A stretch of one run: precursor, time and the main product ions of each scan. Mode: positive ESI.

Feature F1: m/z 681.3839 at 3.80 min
251.1114: 3%
279.1444: 3%
425.2095: 17%
426.2130: 4%
427.2155: 1%
507.2910: 6%
508.2941: 2%
681.3831: 100%

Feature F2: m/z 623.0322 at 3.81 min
393.9631: 18%
413.9711: 11%
415.9664: 12%
455.9824: 17%
475.9903: 19%
477.9856: 30%
540.0040: 82%
541.0052: 9%
558.0146: 26%
623.0315: 100%

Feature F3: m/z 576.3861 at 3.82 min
306.1934: 8%
348.2068: 3%
416.3080: 3%
428.2720: 36%
429.2754: 10%
460.2990: 17%
461.3021: 5%
544.3588: 26%
545.3623: 10%
576.3855: 100%

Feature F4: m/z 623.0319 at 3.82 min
331.9444: 10%
393.9651: 17%
413.9706: 11%
415.9664: 11%
455.9834: 15%
475.9896: 16%
477.9854: 32%
540.0038: 80%
558.0150: 26%
623.0314: 100%

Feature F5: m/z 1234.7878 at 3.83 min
576.3857: 100%
577.3888: 34%
578.3920: 7%
681.3841: 28%
682.3876: 9%
683.3907: 2%

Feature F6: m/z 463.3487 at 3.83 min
136.0513: 46%
153.0795: 15%
168.0807: 100%
169.0843: 10%
185.1091: 74%
186.1129: 8%
323.2229: 26%
324.2257: 6%
325.2391: 37%
326.2409: 7%

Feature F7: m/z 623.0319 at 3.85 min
331.9443: 9%
393.9647: 18%
413.9711: 12%
415.9667: 11%
455.9834: 16%
475.9902: 17%
477.9853: 32%
540.0046: 83%
558.0147: 27%
623.0319: 100%

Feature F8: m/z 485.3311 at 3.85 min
232.1544: 1%
345.2059: 10%
346.2096: 2%
347.2214: 10%
348.2218: 2%
416.2962: 1%
481.3030: 1%
483.3180: 3%
485.3313: 100%

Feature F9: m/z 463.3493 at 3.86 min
136.0512: 49%
153.0795: 13%
168.0809: 100%
169.0837: 9%
185.1090: 68%
186.1119: 8%
323.2226: 27%
324.2272: 6%
325.2385: 33%
326.2408: 8%

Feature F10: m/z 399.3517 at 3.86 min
97.0346: 13%
107.0571: 10%
191.1248: 24%
257.2122: 14%
268.2866: 100%
269.2919: 18%
292.2894: 18%
310.3011: 35%
311.3025: 12%
399.3513: 26%

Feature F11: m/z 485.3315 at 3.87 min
345.2059: 11%
346.2110: 2%
347.2217: 12%
348.2242: 2%
368.2266: 1%
418.2226: 1%
420.2172: 1%
481.3023: 1%
483.3149: 4%
485.3314: 100%

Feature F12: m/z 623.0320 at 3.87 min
393.9632: 17%
413.9714: 10%
415.9659: 11%
455.9822: 13%
475.9900: 17%
477.9859: 31%
540.0037: 77%
541.0073: 8%
558.0150: 24%
623.0317: 100%

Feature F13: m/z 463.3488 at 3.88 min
136.0514: 53%
137.0547: 5%
153.0798: 14%
168.0808: 100%
169.0835: 11%
185.1091: 73%
186.1122: 8%
323.2226: 21%
325.2388: 38%
326.2420: 9%

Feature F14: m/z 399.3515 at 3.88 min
97.0356: 13%
109.0739: 9%
191.1246: 10%
268.2876: 100%
269.2915: 24%
292.2875: 16%
310.3000: 37%
311.3033: 10%
364.3121: 11%
399.3520: 24%

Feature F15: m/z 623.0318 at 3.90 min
331.9450: 12%
393.9639: 20%
413.9720: 12%
415.9670: 14%
455.9832: 17%
475.9907: 21%
477.9858: 33%
540.0043: 88%
558.0151: 29%
623.0322: 100%

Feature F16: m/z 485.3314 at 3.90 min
345.2052: 11%
347.2219: 14%
368.2256: 6%
382.2415: 6%
418.2196: 18%
420.2194: 6%
432.2369: 5%
481.3046: 5%
483.3155: 17%
485.3308: 100%

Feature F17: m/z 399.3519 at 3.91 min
109.0721: 10%
135.0929: 9%
149.1090: 9%
268.2869: 100%
269.2907: 22%
292.2885: 14%
310.3002: 39%
311.3027: 9%
364.3111: 9%
399.3526: 30%

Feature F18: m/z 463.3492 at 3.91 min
136.0522: 51%
145.0773: 10%
153.0802: 23%
168.0811: 100%
169.0828: 14%
185.1094: 65%
186.1095: 10%
323.2221: 17%
325.2395: 36%
326.2421: 10%

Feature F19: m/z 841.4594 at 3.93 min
397.2990: 2%
402.2864: 2%
425.2086: 8%
426.2117: 2%
439.2276: 2%
440.2313: 2%
444.1898: 1%
667.3710: 3%
764.4026: 4%
841.4604: 100%

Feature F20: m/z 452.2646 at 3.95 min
120.0757: 23%
348.2811: 100%
349.2845: 21%
362.2983: 31%
384.2592: 50%
385.2630: 12%
386.2570: 16%
398.2758: 19%
416.2860: 10%
420.2381: 11%

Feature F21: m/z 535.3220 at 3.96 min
279.1446: 34%
280.1470: 5%
402.2922: 3%
403.2928: 1%
414.2708: 1%
420.3051: 1%
496.2727: 1%
532.3934: 1%
532.4307: 1%
535.3221: 100%

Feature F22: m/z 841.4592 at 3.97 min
402.2913: 8%
425.2123: 7%
438.2700: 4%
439.2245: 4%
444.1909: 3%
535.3244: 4%
667.3691: 3%
764.4064: 7%
765.4073: 3%
841.4580: 100%

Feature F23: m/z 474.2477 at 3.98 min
402.2915: 100%
403.2945: 24%
404.2981: 3%
438.2694: 23%
439.2720: 6%
440.2667: 7%

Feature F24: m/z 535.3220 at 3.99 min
279.1444: 30%
280.1485: 6%
281.1488: 1%
311.2817: 1%
402.2913: 3%
438.2661: 2%
491.3341: 1%
532.3862: 1%
535.3220: 100%

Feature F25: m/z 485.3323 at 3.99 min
334.2671: 2%
345.2067: 8%
347.2220: 11%
418.2233: 6%
419.2228: 2%
432.2379: 2%
434.2294: 2%
454.1993: 2%
483.3148: 12%
485.3315: 100%

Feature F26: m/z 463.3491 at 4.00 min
136.0515: 37%
153.0796: 14%
168.0806: 100%
169.0838: 8%
185.1095: 67%
186.1134: 9%
323.2222: 18%
324.2263: 7%
325.2386: 38%
326.2398: 8%

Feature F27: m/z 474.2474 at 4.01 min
402.2915: 100%
403.2952: 24%
404.2987: 3%
438.2692: 80%
439.2728: 18%
440.2677: 22%
441.2701: 3%

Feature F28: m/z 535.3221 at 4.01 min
279.1443: 31%
280.1476: 5%
311.2835: 1%
402.2909: 1%
438.2687: 2%
440.2678: 1%
491.3302: 1%
535.3223: 100%

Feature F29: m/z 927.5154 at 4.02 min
402.2917: 31%
403.2959: 7%
438.2696: 100%
439.2729: 26%
440.2677: 30%
441.2701: 7%
474.2472: 24%
475.2502: 6%
476.2448: 15%
477.2481: 4%

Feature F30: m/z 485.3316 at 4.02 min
334.2669: 7%
345.2073: 11%
346.2121: 2%
347.2201: 10%
348.2252: 2%
370.2442: 15%
416.2771: 3%
442.3376: 2%
483.3152: 6%
485.3312: 100%

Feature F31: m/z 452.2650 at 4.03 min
120.0755: 22%
348.2812: 30%
362.2977: 10%
384.2595: 100%
385.2628: 24%
386.2571: 30%
398.2758: 34%
400.2737: 10%
416.2867: 10%
420.2375: 11%

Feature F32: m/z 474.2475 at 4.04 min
402.2914: 100%
403.2952: 23%
404.2973: 3%
438.2692: 100%
439.2727: 25%
440.2671: 30%
441.2697: 4%

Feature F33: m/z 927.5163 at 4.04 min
402.2920: 23%
403.2953: 6%
438.2696: 100%
439.2731: 26%
440.2676: 32%
441.2705: 7%
474.2469: 23%
475.2501: 6%
476.2446: 16%
477.2473: 3%

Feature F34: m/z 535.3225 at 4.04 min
279.1445: 33%
280.1470: 6%
281.1499: 1%
311.2814: 1%
402.2912: 1%
438.2710: 3%
439.2739: 1%
440.2683: 1%
535.3224: 100%

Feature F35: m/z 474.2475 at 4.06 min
402.2913: 67%
403.2946: 15%
438.2693: 100%
439.2728: 25%
440.2675: 31%
441.2701: 4%

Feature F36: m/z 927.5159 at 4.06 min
402.2917: 12%
403.2954: 3%
438.2696: 100%
439.2732: 25%
440.2676: 31%
441.2705: 7%
474.2475: 21%
475.2507: 5%
476.2446: 14%
477.2484: 3%

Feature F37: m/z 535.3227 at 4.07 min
279.1445: 31%
280.1479: 6%
402.2901: 1%
438.2681: 3%
439.2723: 1%
440.2684: 1%
491.3299: 1%
535.3218: 100%

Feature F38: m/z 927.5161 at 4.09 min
402.2918: 8%
403.2943: 2%
438.2696: 100%
439.2733: 25%
440.2678: 31%
441.2707: 7%
474.2470: 19%
475.2504: 5%
476.2447: 12%
477.2474: 3%

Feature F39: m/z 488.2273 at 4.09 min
334.2650: 14%
335.2681: 3%
370.2430: 100%
371.2462: 24%
372.2414: 30%
373.2437: 4%
452.2484: 14%
453.2517: 4%
454.2466: 4%
486.3684: 3%

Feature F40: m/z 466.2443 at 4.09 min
162.0907: 9%
334.2641: 11%
370.2431: 100%
371.2474: 22%
372.2408: 26%
398.2389: 40%
399.2417: 10%
400.2365: 12%
406.2203: 13%
408.2198: 10%

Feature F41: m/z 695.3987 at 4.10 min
265.1278: 1%
279.1444: 4%
280.1485: 1%
439.2257: 12%
440.2284: 3%
441.2329: 1%
521.3072: 2%
695.3991: 100%

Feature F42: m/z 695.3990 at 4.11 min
265.1274: 1%
279.1441: 4%
280.1476: 1%
439.2256: 15%
440.2294: 4%
441.2317: 1%
521.3060: 2%
522.3087: 1%
695.3990: 100%

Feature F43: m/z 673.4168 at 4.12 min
99.0147: 23%
111.0165: 41%
115.0483: 34%
143.0466: 100%
161.1106: 26%
175.0758: 25%
207.1201: 27%
221.1370: 30%
225.1325: 36%
257.1609: 23%

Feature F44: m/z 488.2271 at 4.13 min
334.2643: 9%
335.2687: 3%
370.2429: 100%
371.2466: 23%
372.2404: 28%
373.2434: 3%
406.2211: 2%
452.2485: 15%
453.2511: 4%
454.2452: 4%

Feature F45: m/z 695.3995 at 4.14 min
265.1284: 1%
279.1446: 4%
280.1483: 1%
439.2254: 16%
440.2293: 4%
441.2321: 1%
521.3060: 2%
522.3101: 1%
695.3992: 100%

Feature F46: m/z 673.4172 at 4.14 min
99.0148: 25%
111.0165: 40%
115.0484: 34%
137.1083: 23%
143.0466: 100%
161.1108: 24%
207.1202: 26%
221.1371: 30%
225.1324: 35%
257.1606: 23%

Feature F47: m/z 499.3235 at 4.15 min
85.0331: 29%
109.0729: 37%
119.0588: 30%
137.1081: 52%
147.0936: 76%
161.1105: 100%
165.1057: 34%
207.1208: 71%
221.1383: 42%
225.1303: 30%

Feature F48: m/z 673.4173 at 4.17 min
99.0148: 27%
111.0165: 39%
115.0482: 33%
137.1083: 24%
143.0465: 100%
161.1109: 22%
207.1203: 28%
221.1372: 28%
225.1324: 35%
257.1606: 21%

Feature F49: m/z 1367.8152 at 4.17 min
695.4000: 100%
696.4031: 47%
697.4055: 12%

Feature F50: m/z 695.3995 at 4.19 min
265.1281: 1%
279.1446: 4%
280.1485: 1%
439.2257: 15%
440.2292: 3%
441.2327: 1%
521.3073: 2%
522.3106: 1%
695.3995: 100%

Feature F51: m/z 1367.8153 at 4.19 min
695.4005: 100%
696.4033: 58%
697.4059: 14%
698.4062: 2%

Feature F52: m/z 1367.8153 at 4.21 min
695.4004: 100%
696.4032: 58%
697.4056: 14%
698.4067: 2%

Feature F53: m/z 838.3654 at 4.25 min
326.0294: 79%
328.0272: 72%
368.0412: 94%
370.0402: 100%
396.0743: 73%
495.1460: 84%
497.1438: 82%
523.1777: 70%
525.1769: 72%
652.2793: 68%

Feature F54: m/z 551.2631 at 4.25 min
460.2214: 3%
461.2299: 3%
463.2118: 3%
477.2592: 2%
522.2260: 2%
523.2758: 3%
533.2526: 18%
534.2554: 7%
549.2477: 4%
551.2645: 100%

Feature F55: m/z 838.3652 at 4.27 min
326.0298: 79%
328.0268: 68%
368.0419: 100%
370.0399: 90%
396.0737: 76%
495.1456: 82%
497.1445: 77%
523.1779: 75%
525.1754: 67%
652.2779: 67%

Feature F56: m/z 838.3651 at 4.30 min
326.0290: 80%
328.0273: 70%
368.0411: 100%
370.0393: 90%
396.0739: 76%
398.0723: 68%
495.1454: 84%
497.1437: 76%
523.1774: 80%
525.1763: 71%

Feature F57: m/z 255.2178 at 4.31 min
81.0384: 55%
83.0537: 84%
93.0399: 100%
95.0557: 55%
97.0347: 74%
107.0574: 81%
121.0747: 83%
135.0917: 83%
149.1095: 57%
163.1257: 61%

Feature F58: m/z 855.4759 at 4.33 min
439.2257: 8%
440.2290: 2%
622.3404: 1%
681.3841: 1%
736.3752: 2%
742.2634: 1%
778.4216: 23%
779.4252: 6%
780.4236: 1%
855.4758: 100%

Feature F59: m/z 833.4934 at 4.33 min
111.0166: 35%
115.0486: 24%
143.0466: 100%
175.0762: 26%
243.1444: 28%
326.0294: 26%
368.0419: 27%
396.0739: 24%
495.1462: 23%
523.1780: 22%

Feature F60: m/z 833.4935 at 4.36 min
75.0111: 9%
99.0148: 20%
111.0165: 37%
115.0485: 25%
137.1083: 11%
143.0466: 100%
175.0759: 27%
207.1203: 13%
225.1321: 20%
243.1443: 29%

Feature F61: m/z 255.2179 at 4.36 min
79.0215: 48%
81.0378: 61%
83.0538: 48%
93.0401: 72%
95.0560: 100%
97.0349: 75%
97.0721: 49%
107.0583: 70%
121.0743: 89%
135.0918: 84%

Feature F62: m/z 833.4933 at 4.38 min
75.0108: 9%
99.0149: 17%
111.0164: 39%
115.0482: 24%
137.1078: 11%
143.0464: 100%
175.0760: 28%
207.1200: 15%
225.1325: 22%
243.1439: 31%

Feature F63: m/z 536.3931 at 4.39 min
122.0336: 11%
161.0739: 33%
178.1030: 100%
179.1056: 15%
294.1946: 28%
356.2543: 12%
398.2750: 13%
472.3390: 21%
504.3665: 26%
505.3704: 11%

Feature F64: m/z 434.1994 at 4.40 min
153.0381: 12%
344.2321: 18%
380.2101: 100%
381.2133: 24%
382.2075: 32%
383.2103: 5%
398.2211: 31%
399.2241: 7%
400.2186: 11%
434.1990: 5%

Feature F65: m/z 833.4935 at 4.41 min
99.0147: 17%
111.0163: 38%
115.0484: 28%
137.1081: 11%
143.0466: 100%
144.0502: 10%
175.0760: 23%
207.1207: 16%
225.1324: 22%
243.1440: 26%

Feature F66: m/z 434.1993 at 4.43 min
153.0381: 12%
344.2320: 18%
380.2101: 100%
381.2135: 24%
382.2077: 32%
383.2109: 4%
398.2214: 31%
399.2246: 7%
400.2188: 10%
434.1994: 5%

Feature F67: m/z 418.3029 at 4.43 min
120.0753: 20%
350.2968: 100%
351.3003: 23%
364.3133: 31%
365.3164: 7%
386.2747: 46%
387.2773: 11%
388.2720: 14%
400.2911: 18%
418.3023: 9%

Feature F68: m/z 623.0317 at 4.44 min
393.9638: 16%
413.9711: 10%
415.9665: 10%
455.9829: 14%
475.9895: 14%
477.9858: 30%
540.0042: 79%
541.0066: 9%
558.0150: 24%
623.0317: 100%

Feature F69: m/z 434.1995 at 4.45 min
153.0380: 12%
344.2319: 18%
380.2099: 100%
381.2132: 24%
382.2078: 33%
383.2104: 5%
398.2213: 31%
399.2245: 7%
400.2188: 10%
434.1990: 5%

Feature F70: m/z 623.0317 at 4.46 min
393.9634: 16%
413.9709: 11%
415.9658: 10%
455.9824: 13%
475.9885: 17%
477.9860: 28%
538.2555: 9%
540.0038: 78%
558.0153: 23%
623.0317: 100%

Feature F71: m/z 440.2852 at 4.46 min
153.0378: 12%
344.2320: 11%
381.2127: 18%
382.2077: 78%
383.2109: 40%
384.2072: 20%
400.2190: 24%
404.3071: 100%
405.3101: 25%
440.2844: 18%

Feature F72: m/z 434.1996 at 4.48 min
153.0381: 12%
344.2319: 17%
380.2101: 100%
381.2134: 24%
382.2077: 32%
383.2104: 5%
398.2212: 30%
399.2243: 7%
400.2188: 10%
434.1989: 5%

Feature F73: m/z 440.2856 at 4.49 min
153.0376: 7%
381.2133: 10%
382.2076: 46%
383.2105: 22%
384.2071: 11%
400.2184: 12%
401.2209: 5%
404.3070: 100%
405.3099: 26%
440.2844: 13%

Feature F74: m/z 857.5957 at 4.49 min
404.3074: 100%
405.3108: 25%
406.3137: 3%
440.2852: 33%
441.2890: 8%
442.2836: 9%

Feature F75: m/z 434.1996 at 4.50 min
153.0381: 13%
166.0470: 5%
344.2319: 17%
380.2101: 100%
381.2134: 23%
382.2077: 32%
383.2108: 5%
398.2214: 29%
399.2248: 7%
400.2187: 9%

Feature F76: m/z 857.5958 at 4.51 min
404.3076: 100%
405.3108: 24%
406.3140: 3%
440.2853: 20%
441.2890: 5%
442.2831: 6%

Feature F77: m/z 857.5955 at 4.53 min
404.3074: 100%
405.3108: 25%
406.3139: 3%
440.2849: 21%
441.2887: 5%
442.2832: 6%

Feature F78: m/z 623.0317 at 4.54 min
393.9636: 16%
415.9672: 11%
455.9841: 13%
475.9901: 17%
477.9854: 31%
538.2552: 23%
540.0042: 77%
558.0153: 25%
565.2433: 17%
623.0315: 100%

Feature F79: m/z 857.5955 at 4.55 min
404.3074: 100%
405.3108: 24%
406.3137: 3%
440.2853: 18%
441.2889: 5%
442.2833: 5%

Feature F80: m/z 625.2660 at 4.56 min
393.9639: 3%
475.9914: 3%
477.9848: 6%
538.2556: 7%
540.0038: 14%
558.0148: 5%
565.2437: 4%
622.0287: 100%
623.0317: 28%
625.2648: 11%

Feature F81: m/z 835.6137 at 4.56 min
120.0755: 16%
350.2970: 36%
382.3242: 38%
386.2751: 72%
387.2787: 17%
388.2731: 20%
400.2913: 30%
418.3024: 100%
419.3057: 25%
420.2999: 27%

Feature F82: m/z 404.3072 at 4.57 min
105.0423: 2%
294.2320: 2%
346.3388: 7%
347.3236: 2%
364.3130: 37%
365.3164: 22%
366.3189: 6%
402.2877: 8%
402.3307: 3%
404.3069: 100%

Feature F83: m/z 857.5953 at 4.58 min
404.3075: 100%
405.3109: 25%
406.3139: 3%
440.2853: 15%
441.2889: 4%
442.2831: 4%

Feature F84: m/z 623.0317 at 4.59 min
393.9641: 16%
413.9713: 9%
415.9666: 9%
455.9829: 13%
475.9903: 15%
477.9859: 27%
540.0043: 71%
541.0080: 9%
558.0149: 24%
623.0318: 100%

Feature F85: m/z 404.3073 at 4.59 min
105.0418: 3%
136.0260: 3%
143.0699: 3%
346.3392: 12%
364.3127: 45%
365.3163: 29%
366.3236: 7%
402.2851: 5%
402.3263: 5%
404.3060: 100%

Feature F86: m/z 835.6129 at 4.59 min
120.0756: 20%
350.2971: 44%
382.3242: 45%
386.2751: 84%
387.2788: 20%
388.2727: 24%
400.2916: 31%
418.3020: 100%
419.3055: 24%
420.3000: 30%

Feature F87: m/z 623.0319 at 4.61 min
331.9441: 10%
393.9647: 16%
413.9722: 12%
415.9656: 12%
455.9827: 16%
475.9901: 17%
477.9859: 31%
540.0041: 83%
558.0150: 28%
623.0319: 100%

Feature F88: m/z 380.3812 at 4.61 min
96.0510: 6%
97.0353: 10%
152.1204: 20%
166.1381: 42%
292.2867: 7%
306.3055: 8%
350.2969: 15%
362.3700: 88%
363.3733: 21%
380.3813: 100%

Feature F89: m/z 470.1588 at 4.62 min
153.0383: 18%
378.1948: 71%
379.1977: 18%
380.1919: 25%
414.1725: 100%
415.1751: 25%
416.1703: 62%
417.1733: 15%
432.1817: 35%
434.1809: 24%

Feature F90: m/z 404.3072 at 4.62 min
105.0405: 7%
136.0247: 10%
346.3382: 28%
347.3445: 5%
364.3133: 35%
365.3159: 13%
366.3221: 6%
402.2914: 5%
402.3273: 15%
404.3068: 100%

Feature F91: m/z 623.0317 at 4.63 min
331.9438: 11%
393.9642: 21%
413.9697: 12%
415.9675: 13%
455.9836: 18%
475.9899: 18%
477.9862: 34%
540.0042: 88%
558.0154: 29%
623.0320: 100%

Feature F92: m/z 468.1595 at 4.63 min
153.0375: 13%
378.1944: 68%
379.1989: 15%
380.1916: 19%
414.1722: 100%
415.1752: 22%
416.1697: 55%
430.1680: 16%
432.1821: 41%
434.1806: 25%

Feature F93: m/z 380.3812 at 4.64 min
97.0354: 12%
100.0834: 8%
152.1216: 13%
166.1375: 34%
306.3052: 7%
320.3207: 6%
350.2944: 6%
362.3702: 75%
363.3730: 21%
380.3810: 100%

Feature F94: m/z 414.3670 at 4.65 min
105.0416: 32%
120.0753: 11%
129.0529: 5%
200.1252: 11%
350.2964: 100%
364.3132: 34%
386.2732: 8%
396.3562: 20%
397.3581: 7%
414.3666: 32%

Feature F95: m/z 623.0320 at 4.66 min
331.9441: 10%
393.9640: 21%
413.9706: 13%
415.9664: 11%
455.9829: 17%
475.9899: 20%
477.9857: 32%
540.0043: 90%
558.0151: 29%
623.0316: 100%

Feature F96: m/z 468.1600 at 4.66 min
153.0381: 15%
378.1948: 71%
379.1974: 16%
380.1909: 19%
414.1722: 100%
415.1755: 25%
416.1702: 59%
430.1692: 12%
432.1824: 43%
434.1799: 25%

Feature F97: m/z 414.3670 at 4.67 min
105.0413: 60%
120.0547: 8%
295.2290: 12%
296.2338: 14%
313.2414: 13%
314.2460: 12%
350.2964: 46%
364.3148: 15%
396.3560: 23%
414.3658: 100%

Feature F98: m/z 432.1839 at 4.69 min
126.0114: 3%
169.0344: 9%
182.0438: 8%
360.2275: 32%
361.2310: 8%
396.2054: 100%
397.2086: 25%
398.2032: 33%
399.2059: 5%
432.1836: 5%

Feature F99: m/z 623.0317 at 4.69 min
393.9631: 18%
413.9713: 12%
415.9666: 9%
455.9829: 17%
475.9896: 17%
477.9859: 29%
540.0036: 78%
541.0073: 9%
558.0154: 28%
623.0316: 100%

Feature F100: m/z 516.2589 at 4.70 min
362.2974: 100%
363.3011: 22%
398.2755: 66%
399.2787: 16%
400.2736: 20%
444.3034: 43%
445.3067: 10%
480.2812: 15%
481.2839: 4%
482.2789: 5%

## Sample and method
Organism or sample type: Moorena bouillonii
Mass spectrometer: impact HD
Shrimp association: shrimp
Material: cyanobacterial biomass
Setting: Guam
Extract: dichloromethane-methanol (2:1)
Latitude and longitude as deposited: 13.44 N, 144.64 E
Data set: Moorena bouillonii extracts
